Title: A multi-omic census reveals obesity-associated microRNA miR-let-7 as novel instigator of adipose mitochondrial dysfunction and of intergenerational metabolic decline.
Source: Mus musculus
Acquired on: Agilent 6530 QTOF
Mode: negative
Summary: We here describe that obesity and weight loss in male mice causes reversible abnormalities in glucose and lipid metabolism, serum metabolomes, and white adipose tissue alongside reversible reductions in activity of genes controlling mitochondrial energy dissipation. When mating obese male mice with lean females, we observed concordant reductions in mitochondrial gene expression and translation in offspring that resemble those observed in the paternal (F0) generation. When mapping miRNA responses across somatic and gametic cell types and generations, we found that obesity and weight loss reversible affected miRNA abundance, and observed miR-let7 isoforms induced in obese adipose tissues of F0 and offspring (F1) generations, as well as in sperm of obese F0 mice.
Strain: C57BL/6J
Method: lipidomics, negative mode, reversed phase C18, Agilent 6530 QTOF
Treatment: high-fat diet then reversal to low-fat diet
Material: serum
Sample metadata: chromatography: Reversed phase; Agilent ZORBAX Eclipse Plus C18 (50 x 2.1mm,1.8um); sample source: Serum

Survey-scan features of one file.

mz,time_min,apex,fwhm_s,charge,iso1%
564.441,6.01,1.5e3,6,-,-
771.601,6.01,1.3e3,3,-,-
925.657,6.02,2.2e3,17,-,-
335.036,6.02,1.3e3,7,-,-
874.591,6.03,1.3e3,5,-,-
817.628,6.03,1.2e3,2,-,-
760.529,6.04,3.4e3,13,1,61
770.607,6.04,2.7e3,6,1,50
1012.555,6.04,1.9e3,5,-,-
637.472,6.04,1.7e3,6,1,48
151.002,6.04,1.6e3,75,-,-
826.629,6.04,1.6e3,3,-,-
221.009,6.04,1.4e3,10,-,-
924.592,6.05,1.6e3,9,-,-
381.301,6.05,1.2e3,12,-,-
773.563,6.05,3.3e3,6,-,-
796.588,6.05,3.1e3,9,-,-
874.606,6.05,1.4e3,5,1,46
582.545,6.05,1.4e3,7,-,-
203.029,6.05,1.2e3,3,-,-
930.549,6.06,3.0e3,4,1,57
1028.611,6.06,2.5e3,7,1,60
826.639,6.06,2.4e3,6,1,57
830.532,6.06,2.1e3,7,1,66
856.612,6.06,1.7e3,8,1,51
1110.614,6.06,1.5e3,9,-,-
393.376,6.06,1.2e3,12,-,-
642.568,6.07,2.0e3,7,1,55
511.353,6.07,1.8e3,85,-,-
900.623,6.07,1.4e3,2,-,-
1192.615,6.07,1.4e3,8,1,68
202.040,6.07,1.1e3,4,-,-
217.127,6.08,1.8e3,4,-,-
195.089,6.08,1.5e3,4,-,-
1116.632,6.09,2.3e3,9,1,63
225.013,6.09,1.9e3,5,-,-
782.536,6.09,1.7e3,7,1,57
830.626,6.09,1.3e3,3,-,-
797.589,6.10,1.5e3,10,-,-
340.129,6.10,1.5e3,22,-,-
